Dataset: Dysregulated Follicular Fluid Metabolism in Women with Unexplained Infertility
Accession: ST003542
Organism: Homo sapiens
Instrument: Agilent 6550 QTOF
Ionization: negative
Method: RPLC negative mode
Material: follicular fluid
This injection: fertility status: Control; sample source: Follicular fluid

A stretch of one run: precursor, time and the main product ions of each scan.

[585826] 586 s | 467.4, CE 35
BIG PEAKS [>50%] at m/z 449.4, 467.4.
MID-SIZE PEAKS [10-50%] at m/z 423.4, 450.4, 187.1, 405.4, 171.1, 263.2, 323.3, 297.2, 125.1, 451.4, 141.1, 169.2, 424.4, 111.1, 279.2.
SMALL PEAKS [<10%] at m/z 279.0.

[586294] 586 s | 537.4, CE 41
BIG PEAKS [>50%] at m/z 255.2.
SMALL PEAKS [<10%] at m/z 224.1, 256.2, 315.2.

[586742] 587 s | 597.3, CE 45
BIG PEAKS [>50%] at m/z 281.2, 153.0.
MID-SIZE PEAKS [10-50%] at m/z 241.0, 283.3, 282.2, 284.3, 281.2, 103.0.
SMALL PEAKS [<10%] at m/z 315.0, 315.0, 415.0, 105.0, 241.0, 428.0, 223.0, 233.1, 303.0, 141.0.

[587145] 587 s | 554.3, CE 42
BIG PEAKS [>50%] at m/z 283.3.
MID-SIZE PEAKS [10-50%] at m/z 224.1.
SMALL PEAKS [<10%] at m/z 281.2, 279.2.

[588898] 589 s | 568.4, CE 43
BIG PEAKS [>50%] at m/z 283.3.
MID-SIZE PEAKS [10-50%] at m/z 284.3, 224.1.
SMALL PEAKS [<10%] at m/z 153.0.

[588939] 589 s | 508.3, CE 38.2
BIG PEAKS [>50%] at m/z 283.3.
MID-SIZE PEAKS [10-50%] at m/z 284.3.
SMALL PEAKS [<10%] at m/z 224.1, 153.0.

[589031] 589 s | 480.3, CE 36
BIG PEAKS [>50%] at m/z 255.2.
MID-SIZE PEAKS [10-50%] at m/z 283.3, 256.2.
SMALL PEAKS [<10%] at m/z 224.1, 168.0, 284.3, 196.0, 153.0, 256.2.

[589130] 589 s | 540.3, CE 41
BIG PEAKS [>50%] at m/z 255.2.
MID-SIZE PEAKS [10-50%] at m/z 256.2.
SMALL PEAKS [<10%] at m/z 224.1, 168.0, 153.0.

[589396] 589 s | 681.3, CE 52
BIG PEAKS [>50%] at m/z 447.1, 478.0, 653.3, 149.0, 243.0, 224.1, 467.0, 653.3.
MID-SIZE PEAKS [10-50%] at m/z 181.6, 317.0, 355.1, 285.1, 105.1, 489.1, 111.1, 502.0, 385.0, 159.1.

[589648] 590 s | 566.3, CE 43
BIG PEAKS [>50%] at m/z 283.3.
MID-SIZE PEAKS [10-50%] at m/z 284.3.
SMALL PEAKS [<10%] at m/z 224.1.

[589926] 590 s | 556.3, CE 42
BIG PEAKS [>50%] at m/z 283.3.
MID-SIZE PEAKS [10-50%] at m/z 284.3.
SMALL PEAKS [<10%] at m/z 224.1.

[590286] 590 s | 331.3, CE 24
BIG PEAKS [>50%] at m/z 331.3.
MID-SIZE PEAKS [10-50%] at m/z 217.0, 267.0, 285.0, 265.0, 307.0, 165.0, 292.0, 245.0, 294.0, 251.0, 229.0, 241.0, 293.0, 247.0, 273.0, 135.0, 207.0.

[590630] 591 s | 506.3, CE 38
BIG PEAKS [>50%] at m/z 283.3.
MID-SIZE PEAKS [10-50%] at m/z 284.3.
SMALL PEAKS [<10%] at m/z 224.1, 168.0.

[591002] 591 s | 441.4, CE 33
BIG PEAKS [>50%] at m/z 441.4, 281.2.
MID-SIZE PEAKS [10-50%] at m/z 160.8, 141.1, 162.8, 282.2, 297.2.
SMALL PEAKS [<10%] at m/z 282.2, 171.1, 141.1, 142.1, 113.1, 441.3, 185.1, 299.3, 130.1, 111.1, 423.3.

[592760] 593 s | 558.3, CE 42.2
BIG PEAKS [>50%] at m/z 283.3.
MID-SIZE PEAKS [10-50%] at m/z 284.3, 224.1.
SMALL PEAKS [<10%] at m/z 168.0.

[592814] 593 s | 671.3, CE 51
BIG PEAKS [>50%] at m/z 475.0, 391.0, 205.1, 423.0, 219.0.
MID-SIZE PEAKS [10-50%] at m/z 484.0, 463.0, 430.0, 614.0, 344.0, 344.0, 580.5, 329.1, 465.9.

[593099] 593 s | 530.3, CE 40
BIG PEAKS [>50%] at m/z 255.2.
MID-SIZE PEAKS [10-50%] at m/z 256.2.
SMALL PEAKS [<10%] at m/z 224.1.

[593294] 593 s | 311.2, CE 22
BIG PEAKS [>50%] at m/z 311.2, 183.0.
MID-SIZE PEAKS [10-50%] at m/z 184.0.
SMALL PEAKS [<10%] at m/z 311.1, 184.0, 256.9, 275.0, 186.0, 198.0, 255.2, 140.0, 185.0, 142.7, 256.2, 149.1.

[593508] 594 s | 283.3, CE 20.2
BIG PEAKS [>50%] at m/z 283.3.
SMALL PEAKS [<10%] at m/z 217.0, 128.3, 141.1, 223.0, 246.0, 235.0, 125.0, 179.0, 283.1, 245.0, 241.0, 242.9, 265.2, 243.0, 137.0, 229.0, 283.5.

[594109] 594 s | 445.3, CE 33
BIG PEAKS [>50%] at m/z 162.8, 403.3.
MID-SIZE PEAKS [10-50%] at m/z 401.3, 164.8, 429.3, 427.3, 383.3, 430.3, 445.3, 404.4, 279.2, 405.4, 403.3, 404.3, 431.3, 167.1, 137.1, 265.0.

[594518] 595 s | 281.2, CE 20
BIG PEAKS [>50%] at m/z 281.2.
MID-SIZE PEAKS [10-50%] at m/z 217.0, 150.0, 153.0, 265.0, 149.0, 265.2.
SMALL PEAKS [<10%] at m/z 281.0, 216.9, 233.0, 234.0, 223.0, 189.0, 254.0, 190.0, 141.0, 181.0, 127.4.

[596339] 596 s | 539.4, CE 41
BIG PEAKS [>50%] at m/z 255.2, 315.2.
MID-SIZE PEAKS [10-50%] at m/z 256.2, 316.2, 297.2, 224.1.
SMALL PEAKS [<10%] at m/z 168.0, 279.2, 313.2, 153.0.

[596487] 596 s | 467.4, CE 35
BIG PEAKS [>50%] at m/z 449.4.
MID-SIZE PEAKS [10-50%] at m/z 423.4, 450.4, 141.1, 467.4, 263.2, 215.2, 279.2, 160.8, 187.1, 281.2, 405.4.
SMALL PEAKS [<10%] at m/z 451.4, 297.2, 253.8, 251.2, 169.1, 467.3.

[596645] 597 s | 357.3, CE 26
BIG PEAKS [>50%] at m/z 357.3.
MID-SIZE PEAKS [10-50%] at m/z 259.1, 131.0, 259.2, 341.0, 197.0, 293.0, 272.9, 231.0, 357.2, 189.0, 163.1, 203.2, 227.0, 163.0, 123.1, 253.0, 207.1.

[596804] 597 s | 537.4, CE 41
BIG PEAKS [>50%] at m/z 255.2, 315.2.
MID-SIZE PEAKS [10-50%] at m/z 297.2, 224.1.
SMALL PEAKS [<10%] at m/z 316.2, 256.2, 313.2, 168.0, 333.3, 537.4, 519.4, 201.1.

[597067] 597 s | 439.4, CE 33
BIG PEAKS [>50%] at m/z 281.2, 185.1.
MID-SIZE PEAKS [10-50%] at m/z 141.1, 282.2, 171.1, 297.2, 439.4, 383.3.
SMALL PEAKS [<10%] at m/z 279.2, 186.1, 155.1, 160.8, 305.2, 141.1, 113.1, 423.4, 187.1, 139.1.

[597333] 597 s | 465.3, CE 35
BIG PEAKS [>50%] at m/z 449.4.
MID-SIZE PEAKS [10-50%] at m/z 450.4, 423.4, 297.2, 281.2, 421.4, 141.1, 405.4, 251.2, 263.2, 169.1, 279.2, 422.4, 424.4, 269.2, 140.0, 185.1, 167.1.

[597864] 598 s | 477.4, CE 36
BIG PEAKS [>50%] at m/z 255.2.
SMALL PEAKS [<10%] at m/z 441.4, 283.3, 224.1, 281.2, 256.2, 168.0.

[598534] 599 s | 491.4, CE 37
BIG PEAKS [>50%] at m/z 168.0, 475.4, 449.4, 491.3, 269.2, 297.2.
MID-SIZE PEAKS [10-50%] at m/z 249.2, 224.1, 143.1, 405.3, 474.4, 491.4, 160.8, 125.1, 450.4, 140.0, 279.2, 433.4.

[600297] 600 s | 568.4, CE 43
BIG PEAKS [>50%] at m/z 283.3.
MID-SIZE PEAKS [10-50%] at m/z 284.3, 224.1.
SMALL PEAKS [<10%] at m/z 153.0.
